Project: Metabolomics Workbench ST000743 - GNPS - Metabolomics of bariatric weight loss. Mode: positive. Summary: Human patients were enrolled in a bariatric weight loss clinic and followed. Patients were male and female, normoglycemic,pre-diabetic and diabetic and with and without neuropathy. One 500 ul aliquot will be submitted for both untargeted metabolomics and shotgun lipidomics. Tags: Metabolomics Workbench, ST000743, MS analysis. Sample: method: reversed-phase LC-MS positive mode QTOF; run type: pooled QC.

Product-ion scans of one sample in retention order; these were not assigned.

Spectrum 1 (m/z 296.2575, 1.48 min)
149.0230 (int. 100),
205.0872 (int. 18),
279.1606 (int. 20),
296.2590 (int. 5)

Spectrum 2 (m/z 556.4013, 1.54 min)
89.0602 (int. 11),
133.0861 (int. 22),
177.1119 (int. 14),
371.2289 (int. 100),
497.3477 (int. 15),
498.3488 (int. 84),
503.4111 (int. 21),
521.4218 (int. 72),
526.3065 (int. 12),
539.4254 (int. 49)

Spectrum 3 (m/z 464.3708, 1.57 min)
163.1486 (int. 19),
187.1469 (int. 12),
205.1577 (int. 24),
223.1688 (int. 90),
387.3312 (int. 11),
393.3173 (int. 10),
401.3423 (int. 14),
411.3276 (int. 40),
429.3352 (int. 41),
447.3479 (int. 100)

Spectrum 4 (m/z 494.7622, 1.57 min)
184.0770 (int. 62),
431.2035 (int. 27),
441.3683 (int. 52),
459.3613 (int. 42),
476.3287 (int. 21),
476.3416 (int. 21),
476.3713 (int. 100),
477.2285 (int. 21),
477.3925 (int. 29),
478.3129 (int. 14)

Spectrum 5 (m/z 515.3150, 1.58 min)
104.1075 (int. 8),
162.9470 (int. 1),
240.1017 (int. 2),
313.2737 (int. 4),
419.1902 (int. 1),
431.1890 (int. 3),
478.2593 (int. 3),
478.3267 (int. 12),
485.7776 (int. 6),
515.3150 (int. 100)

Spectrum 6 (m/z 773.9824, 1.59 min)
104.1052 (int. 7),
459.2531 (int. 14),
475.2143 (int. 18),
496.3278 (int. 6),
518.3228 (int. 47),
534.2964 (int. 100),
535.3046 (int. 4),
611.1631 (int. 5),
714.2706 (int. 4),
773.9773 (int. 34)

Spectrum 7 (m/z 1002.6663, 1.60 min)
496.3412 (int. 6),
518.3261 (int. 3),
534.2953 (int. 2),
754.9922 (int. 1),
991.6821 (int. 24),
992.6840 (int. 2),
1002.6622 (int. 100)

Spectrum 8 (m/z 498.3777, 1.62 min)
86.0978 (int. 6),
104.1081 (int. 28),
105.1109 (int. 11),
125.0004 (int. 7),
184.0739 (int. 100),
185.0770 (int. 53),
186.0784 (int. 41),
315.2811 (int. 8),
480.3380 (int. 82),
496.7648 (int. 7)

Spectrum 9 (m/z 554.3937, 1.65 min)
104.1078 (int. 3),
184.0739 (int. 13),
478.3312 (int. 9),
496.3411 (int. 100),
554.3950 (int. 14)

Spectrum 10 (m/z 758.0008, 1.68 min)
104.1069 (int. 4),
443.2686 (int. 3),
443.3016 (int. 5),
459.2482 (int. 18),
502.3544 (int. 32),
518.3243 (int. 100),
519.3244 (int. 6),
595.1890 (int. 30),
698.2977 (int. 15),
758.0050 (int. 53)

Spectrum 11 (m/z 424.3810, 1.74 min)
89.0604 (int. 14),
133.0859 (int. 22),
177.1125 (int. 6),
195.1221 (int. 3),
239.1498 (int. 100),
407.3394 (int. 60)

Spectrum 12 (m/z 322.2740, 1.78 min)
67.0520 (int. 2),
133.0988 (int. 2),
153.0900 (int. 2),
281.1843 (int. 13),
287.1662 (int. 2),
287.2333 (int. 2),
305.1664 (int. 3),
305.1886 (int. 2),
305.2636 (int. 22),
322.2761 (int. 100)

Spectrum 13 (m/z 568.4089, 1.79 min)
184.0725 (int. 27),
509.2635 (int. 8),
510.3586 (int. 100),
568.4148 (int. 17)

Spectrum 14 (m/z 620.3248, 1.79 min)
104.1070 (int. 3),
184.0746 (int. 3),
321.2115 (int. 3),
441.2062 (int. 2),
445.2034 (int. 2),
457.2056 (int. 3),
501.2334 (int. 3),
504.2787 (int. 6),
560.3059 (int. 11),
620.3294 (int. 100)

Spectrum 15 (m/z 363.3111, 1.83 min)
89.0605 (int. 10),
133.0891 (int. 19),
195.1236 (int. 74),
251.0453 (int. 100),
278.2212 (int. 9),
281.1742 (int. 11),
303.2179 (int. 93),
345.2405 (int. 8),
346.0225 (int. 23),
363.3068 (int. 82)

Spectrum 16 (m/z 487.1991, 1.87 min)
219.0522 (int. 12),
353.1288 (int. 9),
384.2819 (int. 2),
406.3808 (int. 2),
416.3386 (int. 3),
428.2873 (int. 3),
434.3778 (int. 5),
443.3069 (int. 3),
470.3793 (int. 2),
487.2000 (int. 100)

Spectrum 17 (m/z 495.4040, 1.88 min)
317.2496 (int. 7),
335.2611 (int. 5),
393.3754 (int. 9),
417.3679 (int. 8),
431.3906 (int. 11),
441.3763 (int. 26),
459.3853 (int. 30),
477.3893 (int. 56),
478.4001 (int. 6),
495.4031 (int. 100)

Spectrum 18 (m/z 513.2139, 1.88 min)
184.0734 (int. 10),
185.0772 (int. 7),
186.0772 (int. 6),
457.1526 (int. 100),
478.3980 (int. 6),
495.3497 (int. 7),
496.4038 (int. 5),
513.2139 (int. 45)

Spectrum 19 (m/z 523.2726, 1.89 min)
86.0965 (int. 3),
104.1070 (int. 23),
105.1103 (int. 6),
124.9991 (int. 6),
184.0731 (int. 100),
185.0762 (int. 29),
340.2935 (int. 6),
446.2750 (int. 3),
505.3495 (int. 62),
521.6945 (int. 5)

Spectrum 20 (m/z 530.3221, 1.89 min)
358.3140 (int. 3),
389.3091 (int. 23),
474.1366 (int. 4),
477.3867 (int. 3),
494.3456 (int. 5),
495.4131 (int. 3),
512.3153 (int. 9),
513.4174 (int. 6),
528.3737 (int. 3),
530.3282 (int. 100)

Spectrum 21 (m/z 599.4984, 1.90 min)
59.0615 (int. 6),
319.1962 (int. 100),
599.4950 (int. 70)

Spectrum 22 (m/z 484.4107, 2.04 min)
89.0603 (int. 5),
133.0845 (int. 5),
134.0885 (int. 3),
177.1125 (int. 2),
283.1764 (int. 9),
284.1796 (int. 17),
285.1817 (int. 20),
449.3676 (int. 3),
467.3861 (int. 17),
484.4134 (int. 100)

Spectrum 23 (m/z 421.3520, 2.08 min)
89.0584 (int. 32),
133.0851 (int. 17),
133.0913 (int. 12),
239.1484 (int. 100),
239.1592 (int. 63),
319.1866 (int. 14),
320.1975 (int. 75),
385.3076 (int. 21),
403.2981 (int. 16),
403.3384 (int. 57)

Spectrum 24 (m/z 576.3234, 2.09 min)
88.1124 (int. 23),
119.0844 (int. 5),
133.0640 (int. 1),
263.1266 (int. 2),
397.2039 (int. 2),
411.1843 (int. 1),
531.2795 (int. 14),
576.3271 (int. 100)

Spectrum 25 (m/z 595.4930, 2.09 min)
184.0726 (int. 13),
317.1187 (int. 11),
405.3760 (int. 18),
535.3152 (int. 10),
535.3965 (int. 8),
541.4669 (int. 10),
559.4756 (int. 37),
560.4752 (int. 38),
577.4847 (int. 100),
595.4912 (int. 85)

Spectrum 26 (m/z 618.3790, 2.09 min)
88.1121 (int. 31),
531.2734 (int. 2),
618.3810 (int. 100)

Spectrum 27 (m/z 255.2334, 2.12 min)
93.0703 (int. 18),
121.1002 (int. 16),
143.1050 (int. 31),
149.1312 (int. 20),
177.1586 (int. 15),
185.1521 (int. 20),
196.1006 (int. 16),
219.2172 (int. 62),
237.2255 (int. 100),
255.2361 (int. 83)

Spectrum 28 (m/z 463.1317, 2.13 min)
207.0301 (int. 46),
223.0644 (int. 54),
267.0052 (int. 14),
281.0530 (int. 100),
297.0835 (int. 42),
355.0703 (int. 27),
371.1033 (int. 23),
445.1302 (int. 11),
445.3714 (int. 14),
463.1254 (int. 12)

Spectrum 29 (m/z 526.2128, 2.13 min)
133.0850 (int. 6),
184.0723 (int. 32),
185.0754 (int. 14),
186.0780 (int. 9),
223.0504 (int. 7),
327.2016 (int. 21),
453.1241 (int. 23),
509.1873 (int. 100),
509.4067 (int. 20),
526.2145 (int. 14)

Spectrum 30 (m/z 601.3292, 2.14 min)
71.0615 (int. 14),
301.1433 (int. 1),
345.2143 (int. 1),
531.2688 (int. 1),
533.2900 (int. 1),
565.3815 (int. 1),
583.3848 (int. 1),
599.3914 (int. 1),
599.4383 (int. 1),
601.3293 (int. 100)

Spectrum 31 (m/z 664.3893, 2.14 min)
105.0695 (int. 3),
259.1716 (int. 3),
517.2260 (int. 11),
535.2350 (int. 14),
591.2898 (int. 4),
647.3569 (int. 100),
664.3911 (int. 80)

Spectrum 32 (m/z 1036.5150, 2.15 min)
119.0853 (int. 3),
397.2034 (int. 6),
531.2772 (int. 100),
548.3024 (int. 52),
1036.5183 (int. 49)

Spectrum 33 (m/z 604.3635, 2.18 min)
74.0986 (int. 7),
146.9822 (int. 2),
399.2460 (int. 2),
441.3396 (int. 2),
487.2857 (int. 8),
531.2803 (int. 3),
546.3552 (int. 27),
587.4129 (int. 2),
587.4417 (int. 4),
604.3653 (int. 100)

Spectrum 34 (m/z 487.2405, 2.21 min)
151.0525 (int. 3),
217.0993 (int. 10),
235.1107 (int. 20),
281.0700 (int. 16),
427.2061 (int. 1),
431.1824 (int. 1),
443.3127 (int. 1),
444.2622 (int. 1),
470.3915 (int. 1),
487.2395 (int. 100)

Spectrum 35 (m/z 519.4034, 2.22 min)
313.2856 (int. 1),
314.2786 (int. 1),
369.2782 (int. 2),
405.2988 (int. 1),
459.2048 (int. 3),
459.2517 (int. 2),
460.2540 (int. 11),
501.3954 (int. 7),
502.3982 (int. 4),
519.4001 (int. 100)

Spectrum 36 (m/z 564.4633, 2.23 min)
339.2529 (int. 4),
397.3098 (int. 11),
415.3227 (int. 15),
433.3340 (int. 23),
493.4054 (int. 9),
505.2600 (int. 31),
506.3629 (int. 12),
511.4146 (int. 13),
529.4297 (int. 63),
547.4385 (int. 100)

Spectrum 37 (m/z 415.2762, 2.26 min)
119.0854 (int. 5),
295.1947 (int. 100),
313.2054 (int. 5),
355.2177 (int. 28)

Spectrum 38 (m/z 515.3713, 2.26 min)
237.1525 (int. 2),
247.1707 (int. 11),
265.1798 (int. 13),
273.1831 (int. 10),
291.1957 (int. 4),
411.1814 (int. 3),
456.2994 (int. 3),
462.3999 (int. 5),
498.4328 (int. 5),
515.3704 (int. 100)

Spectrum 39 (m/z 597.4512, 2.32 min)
263.2376 (int. 3),
415.3562 (int. 3),
510.3604 (int. 4),
524.3665 (int. 5),
524.3915 (int. 4),
543.4868 (int. 3),
561.4891 (int. 18),
579.4993 (int. 34),
580.5001 (int. 4),
597.4540 (int. 100)

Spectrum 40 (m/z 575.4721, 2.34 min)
149.0236 (int. 12),
205.0877 (int. 7),
206.0853 (int. 5),
279.1587 (int. 17),
279.2312 (int. 4),
280.1624 (int. 17),
539.4478 (int. 8),
546.3570 (int. 5),
557.4633 (int. 38),
575.4685 (int. 100)

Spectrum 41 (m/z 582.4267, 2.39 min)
184.0727 (int. 10),
506.3630 (int. 8),
524.3723 (int. 100),
582.4271 (int. 15)

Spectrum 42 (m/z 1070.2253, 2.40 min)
487.2762 (int. 26),
488.2836 (int. 6),
546.3543 (int. 95),
547.3595 (int. 46),
1070.2272 (int. 100)

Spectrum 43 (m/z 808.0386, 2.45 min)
487.2804 (int. 19),
546.3549 (int. 100),
808.0400 (int. 34)

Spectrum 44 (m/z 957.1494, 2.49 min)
104.1064 (int. 8),
546.3571 (int. 74),
616.1697 (int. 61),
617.1816 (int. 93),
674.2442 (int. 10),
675.2305 (int. 19),
675.2599 (int. 12),
816.0218 (int. 12),
816.0432 (int. 12),
957.1537 (int. 100)

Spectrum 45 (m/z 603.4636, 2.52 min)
321.2116 (int. 100),
323.2744 (int. 3),
339.2224 (int. 4),
542.2232 (int. 3),
543.3462 (int. 4)

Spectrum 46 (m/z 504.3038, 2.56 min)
195.0062 (int. 2),
341.3073 (int. 7),
377.0854 (int. 2),
378.0923 (int. 3),
381.3006 (int. 4),
443.2552 (int. 13),
461.2609 (int. 40),
487.3105 (int. 1),
504.3061 (int. 100)

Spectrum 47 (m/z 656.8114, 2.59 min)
525.1854 (int. 6),
527.1891 (int. 7),
581.2453 (int. 31),
582.2478 (int. 8),
583.2505 (int. 40),
637.3090 (int. 90),
639.3122 (int. 100),
640.3206 (int. 12),
654.3356 (int. 16),
656.8132 (int. 34)

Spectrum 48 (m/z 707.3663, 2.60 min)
71.0618 (int. 18),
184.0750 (int. 2),
637.3088 (int. 2),
645.3176 (int. 1),
647.2903 (int. 4),
647.4657 (int. 1),
654.3525 (int. 2),
656.7896 (int. 3),
659.2836 (int. 2),
707.3618 (int. 100)

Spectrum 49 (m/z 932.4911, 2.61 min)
581.2397 (int. 10),
637.3090 (int. 100),
654.3358 (int. 52),
932.4841 (int. 15)

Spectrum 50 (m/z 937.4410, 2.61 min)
301.1423 (int. 38),
659.2914 (int. 97),
937.4456 (int. 100)

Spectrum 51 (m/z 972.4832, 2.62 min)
581.2463 (int. 14),
637.3090 (int. 100),
638.3126 (int. 8),
654.3362 (int. 37),
972.4865 (int. 34)

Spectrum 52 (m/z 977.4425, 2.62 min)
659.2898 (int. 90),
660.2944 (int. 9),
977.4394 (int. 100)

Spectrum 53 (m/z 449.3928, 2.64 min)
59.0615 (int. 37),
59.0713 (int. 5),
177.1293 (int. 6),
231.2112 (int. 6),
307.2237 (int. 11),
348.2430 (int. 7),
393.0789 (int. 10),
403.3575 (int. 67),
413.3395 (int. 43),
431.3542 (int. 100)

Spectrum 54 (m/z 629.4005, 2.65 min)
295.2223 (int. 22),
296.2406 (int. 59),
347.2404 (int. 24),
576.4812 (int. 31),
597.4824 (int. 21),
599.8222 (int. 31),
612.4745 (int. 90),
618.4845 (int. 42),
627.4323 (int. 43),
629.3932 (int. 100)

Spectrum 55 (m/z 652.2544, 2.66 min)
184.0730 (int. 6),
579.2287 (int. 4),
581.2289 (int. 3),
635.2890 (int. 100),
637.3037 (int. 9),
643.3095 (int. 9)

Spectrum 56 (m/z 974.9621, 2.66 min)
581.2433 (int. 14),
637.3086 (int. 100),
638.3126 (int. 11),
639.3154 (int. 5),
654.3362 (int. 22),
659.2924 (int. 73),
660.2947 (int. 5),
966.4415 (int. 5),
974.9645 (int. 88)

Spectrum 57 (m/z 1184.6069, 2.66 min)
397.2007 (int. 5),
531.2772 (int. 100),
548.3010 (int. 12),
637.3034 (int. 12),
654.3350 (int. 4),
1184.6110 (int. 67)

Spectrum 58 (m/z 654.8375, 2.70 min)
337.0229 (int. 5),
393.0848 (int. 4),
525.1815 (int. 13),
526.1850 (int. 3),
581.2441 (int. 46),
582.2471 (int. 16),
637.3068 (int. 100),
638.3110 (int. 50)

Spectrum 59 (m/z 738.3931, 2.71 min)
101.0711 (int. 4),
101.1088 (int. 6),
102.0914 (int. 9),
102.1277 (int. 100),
581.2427 (int. 30),
637.3064 (int. 83)

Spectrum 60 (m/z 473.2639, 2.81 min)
59.0615 (int. 15),
88.1161 (int. 1),
413.3580 (int. 1),
430.3125 (int. 1),
437.2942 (int. 1),
437.3798 (int. 2),
473.2676 (int. 100)

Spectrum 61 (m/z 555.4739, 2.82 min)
59.0616 (int. 15),
223.0651 (int. 3),
282.0490 (int. 5),
355.0637 (int. 4),
356.0733 (int. 7),
371.1044 (int. 6),
372.1021 (int. 15),
538.1564 (int. 4),
538.4513 (int. 3),
555.4716 (int. 100)

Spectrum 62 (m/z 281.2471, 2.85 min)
121.0265 (int. 4),
149.0235 (int. 55),
150.0261 (int. 78),
151.0282 (int. 100),
205.0911 (int. 4),
206.0904 (int. 7),
207.0940 (int. 16),
245.2276 (int. 5),
281.2478 (int. 11)

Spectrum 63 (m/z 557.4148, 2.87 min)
268.9989 (int. 11),
357.0696 (int. 21),
358.0752 (int. 24),
372.1051 (int. 21),
373.1018 (int. 31),
374.1003 (int. 45),
484.1994 (int. 12),
522.1365 (int. 11),
540.2599 (int. 100),
548.9001 (int. 14)

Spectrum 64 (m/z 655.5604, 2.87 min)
59.0624 (int. 10),
526.1847 (int. 2),
581.2459 (int. 2),
582.2466 (int. 11),
638.3091 (int. 43),
655.5652 (int. 100)

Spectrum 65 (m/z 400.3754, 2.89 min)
88.1130 (int. 11),
311.2979 (int. 59),
333.2901 (int. 4),
339.9816 (int. 2),
347.3351 (int. 3),
365.3453 (int. 7),
365.3632 (int. 3),
383.3174 (int. 2),
383.3539 (int. 6),
400.3811 (int. 100)

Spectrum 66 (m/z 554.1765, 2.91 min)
207.0316 (int. 9),
223.0640 (int. 26),
266.9999 (int. 17),
281.0516 (int. 21),
297.0829 (int. 6),
355.0717 (int. 67),
371.1029 (int. 100),
519.1389 (int. 6),
537.1524 (int. 11),
554.1777 (int. 21)

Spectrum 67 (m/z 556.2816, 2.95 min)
223.0634 (int. 16),
283.0508 (int. 15),
355.0719 (int. 22),
356.0716 (int. 16),
357.0694 (int. 62),
371.1008 (int. 38),
372.1032 (int. 24),
373.1015 (int. 100),
539.1517 (int. 15),
539.2559 (int. 56)

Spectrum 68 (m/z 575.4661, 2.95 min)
149.0237 (int. 9),
205.0853 (int. 5),
279.1592 (int. 11),
280.1644 (int. 9),
335.1816 (int. 4),
433.1557 (int. 24),
433.3362 (int. 5),
539.4483 (int. 6),
557.4608 (int. 31),
575.4681 (int. 100)

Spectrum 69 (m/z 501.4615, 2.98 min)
59.0620 (int. 34),
161.1333 (int. 5),
175.1503 (int. 4),
187.1459 (int. 6),
203.1717 (int. 5),
369.3530 (int. 100),
441.2554 (int. 9),
484.3523 (int. 13)

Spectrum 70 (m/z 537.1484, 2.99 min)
207.0352 (int. 7),
223.0637 (int. 14),
267.0012 (int. 21),
281.0507 (int. 29),
341.0215 (int. 9),
355.0706 (int. 92),
371.0987 (int. 100),
415.0446 (int. 7),
416.9500 (int. 9),
481.1616 (int. 7)

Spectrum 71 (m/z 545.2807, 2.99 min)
183.0423 (int. 10),
229.0022 (int. 26),
379.1087 (int. 9),
435.1706 (int. 100),
545.2814 (int. 44)

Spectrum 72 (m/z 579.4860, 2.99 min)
301.1406 (int. 100),
561.4904 (int. 12),
579.4880 (int. 66)

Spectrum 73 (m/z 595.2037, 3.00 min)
59.0622 (int. 21),
317.1151 (int. 10),
524.4579 (int. 7),
542.4559 (int. 6),
560.4745 (int. 24),
560.5035 (int. 6),
577.4752 (int. 8),
577.4963 (int. 6),
578.4909 (int. 22),
595.2045 (int. 100)

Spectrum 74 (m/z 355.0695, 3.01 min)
59.0607 (int. 4),
73.0476 (int. 10),
149.0317 (int. 2),
206.9891 (int. 3),
250.9761 (int. 3),
255.1339 (int. 2),
267.0001 (int. 39),
295.1994 (int. 6),
305.2453 (int. 2),
355.0693 (int. 100)

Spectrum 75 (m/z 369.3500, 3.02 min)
81.0711 (int. 3),
147.1126 (int. 5),
161.1302 (int. 7),
164.9524 (int. 3),
175.1515 (int. 6),
219.2142 (int. 5),
229.1972 (int. 4),
266.9815 (int. 7),
301.1381 (int. 9),
369.3537 (int. 100)

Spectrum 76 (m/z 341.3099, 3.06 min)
59.0632 (int. 86),
85.0647 (int. 20),
152.0614 (int. 20),
281.2442 (int. 18),
281.2604 (int. 16),
296.9697 (int. 16),
301.1397 (int. 24),
309.2853 (int. 20),
323.2284 (int. 33),
341.3074 (int. 100)

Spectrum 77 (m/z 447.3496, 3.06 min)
59.0626 (int. 12),
133.0845 (int. 14),
149.0322 (int. 13),
299.2616 (int. 9),
406.3308 (int. 11),
429.3239 (int. 27),
430.3217 (int. 18),
430.3656 (int. 26),
438.8401 (int. 26),
447.3469 (int. 100)

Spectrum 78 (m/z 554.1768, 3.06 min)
207.0321 (int. 7),
223.0646 (int. 17),
267.0004 (int. 9),
281.0500 (int. 13),
355.0732 (int. 49),
371.0997 (int. 100),
445.1258 (int. 4),
519.1384 (int. 5),
537.1544 (int. 6),
554.1767 (int. 27)

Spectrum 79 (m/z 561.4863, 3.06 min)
59.0628 (int. 1),
241.1822 (int. 1),
283.2159 (int. 1),
293.2455 (int. 1),
307.2690 (int. 3),
405.3768 (int. 4),
431.4145 (int. 1),
525.4606 (int. 3),
543.4749 (int. 5),
561.4897 (int. 100)

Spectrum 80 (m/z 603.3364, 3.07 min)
59.0621 (int. 4),
321.2662 (int. 2),
323.2766 (int. 33),
439.2046 (int. 2),
543.1098 (int. 3),
543.3760 (int. 8),
585.4271 (int. 3),
585.4653 (int. 7),
585.4946 (int. 4),
603.3381 (int. 100)

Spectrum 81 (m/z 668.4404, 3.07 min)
59.0621 (int. 11),
369.3505 (int. 2),
390.2770 (int. 3),
564.2578 (int. 4),
608.3585 (int. 4),
608.4397 (int. 2),
619.3970 (int. 2),
632.3628 (int. 2),
633.5025 (int. 2),
668.4409 (int. 100)

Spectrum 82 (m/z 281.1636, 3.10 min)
121.0296 (int. 6),
122.0305 (int. 5),
123.0335 (int. 3),
149.0224 (int. 46),
150.0259 (int. 69),
151.0279 (int. 100),
205.0882 (int. 4),
206.0881 (int. 6),
207.0915 (int. 16),
281.1655 (int. 26)

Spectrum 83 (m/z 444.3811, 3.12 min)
309.2079 (int. 33),
310.2138 (int. 100),
323.2289 (int. 30),
324.2325 (int. 82),
363.3629 (int. 31),
381.3710 (int. 30),
384.2446 (int. 19),
384.2593 (int. 27),
395.3256 (int. 23),
444.3795 (int. 65)

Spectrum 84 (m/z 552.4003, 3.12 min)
184.0719 (int. 29),
476.2256 (int. 4),
494.2563 (int. 6),
498.4450 (int. 4),
517.4232 (int. 4),
534.3796 (int. 3),
534.4517 (int. 8),
534.4773 (int. 3),
535.3483 (int. 8),
552.4056 (int. 100)

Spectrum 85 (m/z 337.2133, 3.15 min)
59.0621 (int. 100),
201.0489 (int. 4),
279.0901 (int. 13),
337.2140 (int. 62)

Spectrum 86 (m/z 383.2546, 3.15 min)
301.1404 (int. 10),
323.2263 (int. 100),
324.2276 (int. 4),
341.2332 (int. 3),
383.2556 (int. 74)

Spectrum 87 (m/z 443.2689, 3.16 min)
309.2108 (int. 54),
323.2269 (int. 100),
324.2281 (int. 4),
341.2389 (int. 5),
383.2486 (int. 30),
443.2636 (int. 73)

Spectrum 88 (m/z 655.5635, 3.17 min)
59.0623 (int. 7),
526.1849 (int. 4),
581.2392 (int. 3),
582.2468 (int. 14),
582.2772 (int. 4),
638.3112 (int. 54),
655.5652 (int. 100)

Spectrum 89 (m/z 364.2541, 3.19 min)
57.0732 (int. 3),
253.2537 (int. 5),
254.2553 (int. 7),
255.2583 (int. 14),
323.2262 (int. 58),
327.2874 (int. 8),
328.2971 (int. 4),
329.2963 (int. 100),
346.3043 (int. 4),
347.3054 (int. 61)

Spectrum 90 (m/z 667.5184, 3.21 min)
309.2109 (int. 14),
323.2255 (int. 13),
341.2381 (int. 1),
383.2485 (int. 3),
383.2756 (int. 1),
607.4979 (int. 13),
649.5148 (int. 1),
665.3873 (int. 1),
667.5216 (int. 100)

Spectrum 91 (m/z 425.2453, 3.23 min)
80.9482 (int. 4),
323.2278 (int. 28),
324.2299 (int. 100),
342.2398 (int. 6),
365.2600 (int. 5),
367.2785 (int. 8),
384.2493 (int. 10),
384.2989 (int. 5),
408.3136 (int. 3),
425.2435 (int. 9)

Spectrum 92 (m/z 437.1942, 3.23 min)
217.0539 (int. 3),
261.0424 (int. 5),
279.0656 (int. 3),
303.1150 (int. 3),
338.1946 (int. 2),
349.2802 (int. 1),
377.1260 (int. 15),
419.3596 (int. 5),
420.3567 (int. 1),
437.1946 (int. 100)

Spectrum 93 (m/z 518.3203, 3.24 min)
159.0632 (int. 7),
313.2719 (int. 6),
381.3038 (int. 15),
398.2069 (int. 7),
459.2271 (int. 7),
459.2529 (int. 27),
460.3637 (int. 9),
483.3543 (int. 7),
501.3713 (int. 5),
518.3224 (int. 100)

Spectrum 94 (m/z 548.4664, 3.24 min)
119.0835 (int. 37),
251.2006 (int. 20),
263.1269 (int. 10),
279.2299 (int. 14),
397.1928 (int. 13),
489.2935 (int. 7),
495.4132 (int. 9),
513.4430 (int. 16),
531.2795 (int. 100),
531.4462 (int. 61)

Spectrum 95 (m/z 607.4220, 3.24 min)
165.0898 (int. 4),
301.1414 (int. 100),
323.2251 (int. 64),
329.2436 (int. 57),
329.2653 (int. 3),
341.2403 (int. 5),
431.3909 (int. 13),
572.4689 (int. 4),
590.4993 (int. 3)

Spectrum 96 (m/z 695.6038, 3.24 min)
59.0628 (int. 5),
329.2407 (int. 3),
350.3078 (int. 6),
351.3089 (int. 100),
355.2206 (int. 5),
579.5483 (int. 3),
580.5419 (int. 47),
635.3981 (int. 4),
635.4559 (int. 22),
695.6042 (int. 43)

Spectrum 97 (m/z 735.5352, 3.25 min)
391.3165 (int. 6),
429.2407 (int. 3),
616.1646 (int. 4),
617.2003 (int. 15),
637.4326 (int. 6),
639.3226 (int. 4),
675.4847 (int. 6),
675.5218 (int. 21),
694.5358 (int. 4),
735.5328 (int. 100)

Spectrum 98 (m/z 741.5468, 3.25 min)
184.0678 (int. 33),
397.2930 (int. 45),
413.2706 (int. 32),
457.2905 (int. 41),
463.3623 (int. 25),
623.4628 (int. 18),
681.3312 (int. 29),
681.3809 (int. 34),
681.4110 (int. 32),
681.5401 (int. 100)

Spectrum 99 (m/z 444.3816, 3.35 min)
59.0621 (int. 25),
185.1172 (int. 3),
323.2269 (int. 3),
324.2305 (int. 9),
381.3695 (int. 6),
395.3148 (int. 3),
409.3544 (int. 3),
409.3748 (int. 5),
427.3773 (int. 10),
444.3815 (int. 100)

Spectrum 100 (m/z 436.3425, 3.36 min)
149.0216 (int. 33),
167.0305 (int. 6),
279.1696 (int. 4),
377.1269 (int. 21),
391.2894 (int. 41),
395.0999 (int. 3),
418.3604 (int. 5),
419.3578 (int. 10),
419.4089 (int. 6),
436.3474 (int. 100)
